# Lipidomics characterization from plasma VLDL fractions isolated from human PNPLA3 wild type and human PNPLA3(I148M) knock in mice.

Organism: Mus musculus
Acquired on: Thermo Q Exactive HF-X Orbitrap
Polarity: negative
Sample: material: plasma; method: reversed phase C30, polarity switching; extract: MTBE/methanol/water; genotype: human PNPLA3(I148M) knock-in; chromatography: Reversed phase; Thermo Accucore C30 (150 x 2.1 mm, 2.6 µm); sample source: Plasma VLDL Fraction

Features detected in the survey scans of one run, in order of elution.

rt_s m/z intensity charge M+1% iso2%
388 357.9048 6.6e4 - - -
388 838.9484 6.5e4 - - -
389 536.9293 2.3e5 - - -
389 668.8424 1.2e5 - - -
389 353.9548 6.7e4 - - -
389 230.0415 6.2e4 - - -
390 574.8847 2.7e5 1 20 43
390 468.9421 2.6e5 - - -
390 656.8233 2.6e5 - - -
390 538.9265 2.5e5 - - -
390 520.9125 2.5e5 - - -
390 652.8288 1.9e5 - - -
390 582.9093 1.6e5 - - -
390 540.9238 1.4e5 - - -
390 610.8431 1.4e5 - - -
390 534.9318 1.2e5 - - -
390 554.9391 1.2e5 - - -
390 636.8777 1.1e5 - - -
390 506.8717 8.9e4 - - -
390 486.9522 8.8e4 - - -
390 262.9895 8.0e4 - - -
390 250.9805 7.9e4 - - -
390 517.9219 6.9e4 - - -
390 534.8663 6.5e4 - - -
390 253.1448 6.2e4 - - -
391 552.8774 2.4e5 - - -
391 470.9393 2.3e5 - - -
391 642.8072 1.6e5 - - -
391 658.8199 1.6e5 - - -
391 616.8700 1.5e5 - - -
391 632.8830 1.3e5 - - -
391 602.8537 1.3e5 - - -
391 466.9450 1.1e5 - - -
391 542.8532 1.0e5 - - -
391 249.9640 7.7e4 - - -
391 285.9090 6.8e4 - - -
391 371.9016 6.5e4 - - -
391 582.8831 6.3e4 - - -
391 280.0900 6.1e4 - - -
392 550.8803 2.1e5 - - -
392 538.8611 2.1e5 - - -
392 640.8104 1.6e5 - - -
392 638.8130 1.4e5 - - -
392 688.7872 9.3e4 - - -
392 602.9159 8.7e4 - - -
392 612.8397 7.3e4 - - -
392 396.8916 7.2e4 - - -
393 634.8805 1.3e5 - - -
393 600.9195 1.1e5 - - -
393 588.8355 1.1e5 - - -
393 556.8712 1.0e5 - - -
393 548.8829 8.9e4 - - -
393 376.0680 8.5e4 - - -
394 568.8929 1.9e5 - - -
394 325.1845 1.1e5 - - -
394 362.9416 6.8e4 - - -
395 490.8588 1.1e5 - - -
395 522.9101 1.1e5 - - -
395 249.1204 8.4e4 - - -
395 242.1765 6.9e4 - - -
395 243.0604 6.3e4 - - -
395 245.9890 6.2e4 - - -
395 530.9338 6.2e4 - - -
396 500.9066 1.3e5 - - -
397 552.9426 1.8e5 - - -
397 354.3023 1.0e5 - - -
397 346.9974 8.9e4 - - -
397 607.8524 7.9e4 - - -
397 688.9580 6.5e4 - - -
397 574.8179 6.1e4 - - -
398 584.8410 7.9e4 - - -
398 532.9318 7.1e4 - - -
398 590.8322 7.0e4 - - -
399 550.9452 2.1e5 - - -
399 624.8592 2.0e5 - - -
399 514.9215 1.3e5 - - -
399 472.9111 1.0e5 - - -
399 458.8948 1.0e5 - - -
399 670.8387 9.9e4 - - -
399 623.8650 9.8e4 - - -
399 548.9484 8.9e4 - - -
399 650.8312 8.1e4 - - -
400 482.9580 1.5e5 - - -
400 224.9771 1.2e5 - - -
400 492.8562 1.2e5 - - -
400 692.7814 8.7e4 - - -
400 598.9223 8.2e4 - - -
400 212.9790 8.2e4 - - -
400 285.9095 7.1e4 - - -
401 554.8742 1.9e5 - - -
401 540.8578 1.6e5 - - -
401 536.8643 1.5e5 - - -
401 372.1276 8.0e4 - - -
401 346.8844 6.7e4 - - -
401 504.8779 6.6e4 - - -
401 301.5255 6.0e4 - - -
402 586.8381 1.2e5 - - -
402 472.9361 1.2e5 - - -
402 621.8680 9.5e4 - - -
402 359.1082 8.3e4 - - -
402 838.9488 7.2e4 - - -
402 508.8692 7.1e4 - - -
402 609.8503 6.7e4 - - -
402 230.9560 6.5e4 - - -
402 474.9074 6.4e4 - - -
402 844.9483 1.2e5 - - -
402 460.8922 9.6e4 - - -
402 644.8041 9.2e4 - - -
402 480.9608 9.0e4 - - -
402 294.9538 7.2e4 - - -
403 357.0643 6.2e4 - - -
404 251.0917 1.1e5 - - -
405 249.0099 1.4e5 - - -
406 585.9097 8.3e4 - - -
406 249.1205 7.6e4 - - -
406 666.8443 7.5e4 - - -
407 249.9638 7.4e4 - - -
408 250.9806 8.2e4 - - -
409 212.9648 7.9e4 - - -
409 253.1449 6.1e4 - - -
410 249.2140 9.5e4 - - -
410 571.8937 8.7e4 - - -
410 494.8529 8.0e4 - - -
410 534.8669 8.0e4 - - -
411 294.9540 8.7e4 - - -
411 372.1141 8.5e4 - - -
411 467.9486 6.0e4 - - -
412 243.0606 6.1e4 - - -
415 248.8296 1.0e5 - - -
415 666.8452 7.1e4 - - -
416 249.9638 9.1e4 - - -
416 236.9298 7.6e4 - - -
416 353.9550 6.8e4 - - -
417 692.7809 8.5e4 - - -
417 267.0680 6.0e4 - - -
418 743.5959 1.0e5 - - -
418 736.5865 7.1e4 - - -
418 605.8552 6.3e4 - - -
419 590.8981 1.1e5 - - -
419 248.8268 9.5e4 - - -
419 636.8781 9.0e4 - - -
419 737.5824 7.9e4 - - -
420 623.8655 9.6e4 - - -
421 249.9638 8.5e4 - - -
421 572.8217 7.5e4 - - -
421 230.0415 6.2e4 - - -
423 253.1451 6.2e4 - - -
424 244.1139 6.4e4 - - -
425 484.9550 1.8e5 - - -
425 359.1083 6.2e4 - - -
426 224.9745 1.2e5 - - -
426 584.8411 7.6e4 - - -
427 262.9897 1.2e5 - - -
427 245.9890 6.3e4 - - -
428 762.6025 1.3e5 - - -
429 249.9639 7.5e4 - - -
430 346.9973 8.0e4 - - -
430 748.6213 6.0e4 - - -
431 212.9106 2.5e5 - - -
431 249.1168 9.9e4 - - -
431 534.8673 8.7e4 - - -
431 532.9318 6.9e4 - - -
431 574.8187 6.6e4 - - -
432 581.3640 7.6e4 - - -
432 219.0984 6.9e4 - - -
433 212.8818 1.5e5 - - -
433 424.8888 1.3e5 - - -
433 256.9554 9.9e4 - - -
433 472.9113 9.4e4 - - -
433 548.9486 8.7e4 - - -
433 590.8324 7.3e4 - - -
433 303.9140 6.7e4 - - -
433 737.5807 6.5e4 - - -
433 378.9325 6.4e4 - - -
433 655.8293 6.1e4 - - -
434 736.5866 8.4e4 - - -
434 508.8689 7.6e4 - - -
435 793.6301 1.1e5 - - -
435 376.0681 7.5e4 - - -
435 844.9494 7.6e4 - - -
436 573.8914 9.8e4 - - -
436 399.9605 6.1e4 - - -
437 690.7838 1.2e5 - - -
437 294.9537 1.1e5 - - -
437 452.9234 9.2e4 - - -
437 267.0679 6.2e4 - - -
438 747.6183 2.7e5 - - -
438 224.9763 1.2e5 - - -
438 494.8724 6.6e4 - - -
438 301.5251 5.9e4 - - -
439 735.5827 1.7e5 - - -
439 225.9082 1.0e5 - - -
439 598.9223 9.6e4 - - -
439 666.8449 7.0e4 - - -
440 508.8933 9.0e4 - - -
441 248.7302 1.4e5 - - -
441 519.9184 6.6e4 - - -
441 231.0483 6.1e4 - - -
442 587.9067 7.5e4 - - -
442 248.8273 1.0e5 - - -
442 554.9391 9.8e4 - - -
444 346.8845 6.7e4 - - -
444 219.0984 6.5e4 - - -
445 726.6462 2.4e5 1 44 -
445 470.9131 9.7e4 - - -
445 249.2138 8.2e4 - - -
445 467.9483 7.5e4 - - -
446 534.8669 6.1e4 - - -
447 514.8939 9.0e4 - - -
447 294.9540 6.3e4 - - -
448 621.8683 9.3e4 - - -
448 247.7943 9.3e4 - - -
448 250.1608 9.0e4 - - -
448 362.9410 7.9e4 - - -
448 508.8690 6.1e4 - - -
449 248.9374 1.6e5 - - -
449 253.1450 6.7e4 - - -
450 737.5814 6.7e4 - - -
450 347.8761 6.2e4 - - -
450 346.8601 7.6e4 - - -
450 357.9047 6.8e4 - - -
451 210.8839 1.7e5 - - -
451 299.0980 7.9e4 - - -
452 376.0682 8.2e4 - - -
453 736.5866 9.2e4 - - -
453 626.8554 6.4e4 - - -
453 249.2187 6.1e4 - - -
454 636.8782 7.1e4 - - -
455 249.9634 8.3e4 - - -
456 548.8830 8.4e4 - - -
456 219.0984 6.5e4 - - -
457 494.8528 6.5e4 - - -
459 666.8447 7.7e4 - - -
460 224.9721 1.3e5 - - -
461 479.3208 1.5e5 - - -
461 838.9492 7.5e4 - - -
461 572.8224 6.4e4 - - -
462 251.0917 9.9e4 - - -
462 249.1193 9.2e4 - - -
462 396.8919 7.1e4 - - -
463 242.1765 1.0e5 - - -
465 248.8305 9.8e4 - - -
465 245.9890 6.8e4 - - -
465 236.9297 6.3e4 - - -
465 669.4596 1.5e5 - - -
465 249.2140 6.7e4 - - -
465 490.8590 6.5e4 - - -
466 362.9417 7.0e4 - - -
466 330.1118 6.4e4 - - -
467 244.1139 8.0e4 - - -
467 600.9199 7.2e4 - - -
469 248.8270 9.3e4 - - -
469 346.8845 7.8e4 - - -
470 670.8387 8.8e4 - - -
471 378.9329 6.4e4 - - -
472 346.8609 6.7e4 - - -
473 224.9728 1.2e5 - - -
473 346.9974 8.8e4 - - -
473 330.1120 6.3e4 - - -
474 299.0979 6.9e4 - - -
474 587.9068 6.4e4 - - -
474 506.8722 6.1e4 - - -
475 638.8127 6.9e4 - - -
476 249.0103 1.5e5 - - -
476 249.1169 8.8e4 - - -
476 343.1245 8.0e4 - - -
477 267.0679 7.0e4 - - -
477 245.9890 6.7e4 - - -
478 359.1083 8.9e4 - - -
478 571.8939 6.2e4 - - -
479 224.9698 1.2e5 - - -
479 582.8831 6.3e4 - - -
480 744.5986 6.0e4 - - -
481 210.8838 2.1e5 - - -
481 207.9309 2.0e5 - - -
481 236.9298 1.0e5 - - -
481 362.8761 6.0e4 - - -
482 600.9197 7.2e4 - - -
484 249.2139 9.0e4 - - -
484 325.1845 8.6e4 - - -
484 280.0898 6.4e4 - - -
485 256.9555 8.0e4 - - -
485 588.8356 6.8e4 - - -
486 446.9063 1.4e5 - - -
486 586.8382 8.8e4 - - -
486 212.9649 7.9e4 - - -
486 304.9144 6.8e4 - - -
487 346.9975 1.0e5 - - -
487 250.1603 8.7e4 - - -
487 607.8523 7.1e4 - - -
487 219.0984 6.0e4 - - -
488 201.0989 8.0e4 - - -
488 690.7846 6.5e4 - - -
490 353.9548 7.9e4 - - -
490 267.0680 6.5e4 - - -
491 236.1058 5.9e4 - - -
492 248.9371 1.4e5 - - -
492 458.8945 7.0e4 - - -
494 493.3368 1.2e5 - - -
495 249.2197 7.2e4 - - -
496 492.8559 6.3e4 - - -
496 294.9539 9.1e4 - - -
496 773.6426 8.0e4 - - -
496 393.9433 7.3e4 - - -
498 346.9975 6.8e4 - - -
499 621.8681 7.3e4 - - -
500 359.1084 8.5e4 - - -
500 253.1450 7.1e4 - - -
500 636.8777 7.1e4 - - -
500 688.9579 6.1e4 - - -
501 638.8128 9.0e4 - - -
501 237.0757 7.7e4 - - -
501 396.8918 7.3e4 - - -
502 668.8418 9.1e4 - - -
502 632.8830 6.2e4 - - -
503 371.1189 1.7e5 - - -
503 249.9639 9.4e4 - - -
503 357.1166 6.4e4 - - -
503 582.8830 6.2e4 - - -
503 844.9486 8.7e4 - - -
503 602.8537 8.4e4 - - -
503 343.1241 7.9e4 - - -
503 554.9390 6.5e4 - - -
503 357.0646 5.9e4 - - -
504 456.8982 6.6e4 - - -
504 301.5253 6.2e4 - - -
505 838.9495 8.8e4 - - -
505 287.0694 7.4e4 - - -
506 248.7302 1.2e5 - - -
507 540.9239 7.4e4 - - -
508 233.9309 1.7e5 - - -
508 378.9329 7.0e4 - - -
509 243.0604 8.8e4 - - -
511 325.1845 9.0e4 - - -
511 208.0726 8.6e4 - - -
511 367.1352 7.9e4 - - -
511 201.0989 7.1e4 - - -
511 245.9889 6.6e4 - - -
511 256.9554 6.0e4 - - -
512 311.1694 7.5e4 - - -
513 224.9722 1.5e5 - - -
514 248.9494 2.5e5 - - -
515 212.8817 9.3e4 - - -
515 242.1766 8.9e4 - - -
515 235.9192 7.2e4 - - -
516 229.0082 6.6e4 - - -
517 236.9298 1.1e5 - - -
519 250.9807 1.0e5 - - -
520 201.0989 9.3e4 - - -
521 762.5363 1.0e5 - - -
522 376.0679 6.4e4 - - -
523 311.1692 6.5e4 - - -
523 396.8916 6.4e4 - - -
524 556.8714 6.3e4 - - -
524 249.9638 6.0e4 - - -
525 230.0415 7.4e4 - - -
525 245.9890 6.0e4 - - -
526 248.8301 9.6e4 - - -
526 536.8640 9.4e4 - - -
526 346.9974 5.9e4 - - -
526 773.6424 7.1e4 - - -
527 638.8129 6.6e4 - - -
528 634.8822 6.2e4 - - -
528 522.9103 6.1e4 - - -
530 249.1187 1.0e5 - - -
531 212.9107 1.7e5 - - -
531 210.8840 1.4e5 - - -
531 249.9638 8.3e4 - - -
532 262.9897 7.8e4 - - -
534 514.9213 6.5e4 - - -
534 208.0726 9.2e4 - - -
534 640.8099 8.1e4 - - -
534 256.9555 6.6e4 - - -
534 237.0757 6.2e4 - - -
535 267.0680 8.6e4 - - -
535 384.9485 7.1e4 - - -
535 249.2191 6.8e4 - - -
536 534.9315 7.2e4 - - -
536 688.9580 6.1e4 - - -
537 242.1766 6.3e4 - - -
538 311.1693 8.2e4 - - -
538 287.0694 6.4e4 - - -
539 310.9313 2.3e5 - - -
539 378.9189 1.9e5 - - -
539 331.9731 1.4e5 - - -
540 582.8825 7.3e4 - - -
541 343.1242 6.8e4 - - -
542 249.2139 1.1e5 - - -
542 415.9251 7.1e4 - - -
543 346.9975 9.4e4 - - -
543 250.9805 6.4e4 - - -
543 362.8760 6.0e4 - - -
544 224.9713 1.3e5 - - -
544 208.0726 8.8e4 - - -
544 362.9416 7.5e4 - - -
544 616.8704 6.4e4 - - -
545 242.1766 7.3e4 - - -
545 245.9891 6.4e4 - - -
546 642.8072 8.6e4 - - -
546 610.8428 6.9e4 - - -
